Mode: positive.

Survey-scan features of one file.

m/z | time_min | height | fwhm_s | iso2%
611.514 | 17.23 | 9.4e1 | 3 | -
102.089 | 17.23 | 8.6e1 | 40 | -
790.603 | 17.23 | 6.1e1 | 4 | -
182.186 | 17.23 | 3.9e1 | 3 | -
603.519 | 17.23 | 1.4e2 | 5 | -
467.412 | 17.23 | 1.3e2 | 4 | -
490.407 | 17.23 | 1.0e2 | 14 | -
526.516 | 17.23 | 9.9e1 | 9 | -
516.427 | 17.23 | 9.3e1 | 9 | -
692.680 | 17.23 | 7.0e1 | 4 | -
640.538 | 17.24 | 1.1e2 | 4 | -
655.550 | 17.24 | 1.0e2 | 4 | -
514.426 | 17.24 | 9.3e1 | 5 | -
511.478 | 17.24 | 9.2e1 | 9 | -
553.540 | 17.24 | 7.7e1 | 6 | -
687.551 | 17.24 | 6.9e1 | 4 | -
409.354 | 17.24 | 5.8e1 | 5 | -
459.349 | 17.25 | 1.4e2 | 12 | -
547.473 | 17.25 | 1.4e2 | 14 | -
585.481 | 17.25 | 1.4e2 | 11 | -
423.344 | 17.25 | 1.4e2 | 6 | -
452.389 | 17.25 | 1.2e2 | 8 | -
474.376 | 17.25 | 8.7e1 | 21 | -
742.592 | 17.25 | 8.3e1 | 4 | -
663.476 | 17.25 | 7.0e1 | 4 | -
790.580 | 17.25 | 6.0e1 | 9 | -
339.337 | 17.25 | 5.6e1 | 3 | -
655.540 | 17.26 | 1.3e2 | 9 | -
518.442 | 17.26 | 1.3e2 | 5 | -
648.625 | 17.26 | 1.3e2 | 3 | -
453.393 | 17.26 | 1.2e2 | 2 | -
447.359 | 17.26 | 1.2e2 | 4 | -
698.593 | 17.26 | 1.1e2 | 8 | -
568.569 | 17.26 | 1.1e2 | 8 | -
582.584 | 17.26 | 1.1e2 | 5 | -
625.505 | 17.26 | 1.1e2 | 3 | -
530.441 | 17.26 | 1.0e2 | 5 | -
652.649 | 17.26 | 8.4e1 | 7 | -
525.497 | 17.26 | 7.9e1 | 4 | -
420.326 | 17.26 | 7.7e1 | 7 | -
462.391 | 17.26 | 7.2e1 | 4 | -
500.396 | 17.26 | 7.2e1 | 5 | -
731.575 | 17.26 | 6.9e1 | 6 | -
799.642 | 17.26 | 4.5e1 | 6 | -
352.297 | 17.26 | 4.0e1 | 11 | -
535.472 | 17.27 | 1.4e2 | 10 | -
559.469 | 17.27 | 1.4e2 | 8 | -
568.467 | 17.27 | 1.3e2 | 7 | -
273.162 | 17.27 | 1.2e2 | 5 | -
313.230 | 17.27 | 7.4e1 | 24 | -
469.339 | 17.27 | 6.7e1 | 4 | -
788.615 | 17.27 | 5.8e1 | 9 | -
679.430 | 17.27 | 3.8e1 | 4 | -
455.388 | 17.28 | 1.4e2 | 7 | -
699.587 | 17.28 | 1.4e2 | 13 | -
638.644 | 17.28 | 9.2e1 | 10 | -
710.629 | 17.28 | 7.8e1 | 4 | -
660.496 | 17.28 | 6.8e1 | 8 | -
663.645 | 17.28 | 6.1e1 | 10 | -
784.658 | 17.28 | 5.4e1 | 5 | -
458.349 | 17.28 | 4.8e1 | 4 | -
770.619 | 17.28 | 4.4e1 | 2 | -
616.556 | 17.28 | 1.3e2 | 4 | -
670.570 | 17.28 | 1.2e2 | 3 | -
488.386 | 17.28 | 9.8e1 | 16 | -
497.456 | 17.28 | 9.7e1 | 12 | -
408.345 | 17.28 | 9.4e1 | 36 | -
399.312 | 17.28 | 9.0e1 | 6 | -
744.583 | 17.28 | 9.0e1 | 3 | -
511.480 | 17.28 | 7.9e1 | 4 | -
727.602 | 17.28 | 7.2e1 | 16 | -
725.614 | 17.28 | 7.0e1 | 7 | -
446.329 | 17.28 | 6.5e1 | 7 | -
591.401 | 17.28 | 5.0e1 | 4 | -
427.299 | 17.28 | 4.0e1 | 4 | -
391.284 | 17.29 | 1.4e2 | 19 | -
601.500 | 17.29 | 1.4e2 | 8 | -
650.623 | 17.29 | 1.3e2 | 8 | -
464.403 | 17.29 | 1.1e2 | 4 | -
669.556 | 17.29 | 1.0e2 | 22 | -
711.598 | 17.29 | 1.0e2 | 7 | -
417.305 | 17.29 | 1.0e2 | 15 | -
397.334 | 17.29 | 8.4e1 | 13 | -
533.352 | 17.29 | 8.1e1 | 4 | -
755.620 | 17.29 | 6.0e1 | 6 | -
754.647 | 17.29 | 5.8e1 | 6 | -
431.324 | 17.29 | 5.4e1 | 7 | -
665.664 | 17.29 | 4.9e1 | 5 | -
621.564 | 17.30 | 1.5e2 | 7 | -
613.506 | 17.30 | 1.1e2 | 7 | -
466.403 | 17.30 | 1.0e2 | 6 | -
726.620 | 17.30 | 1.0e2 | 10 | -
714.582 | 17.30 | 8.1e1 | 5 | -
667.546 | 17.30 | 7.2e1 | 3 | -
512.498 | 17.30 | 7.0e1 | 5 | -
215.122 | 17.30 | 4.7e1 | 15 | -
229.136 | 17.30 | 4.7e1 | 6 | -
481.427 | 17.31 | 1.4e2 | 5 | -
544.456 | 17.31 | 1.1e2 | 15 | -
728.602 | 17.31 | 1.1e2 | 4 | -
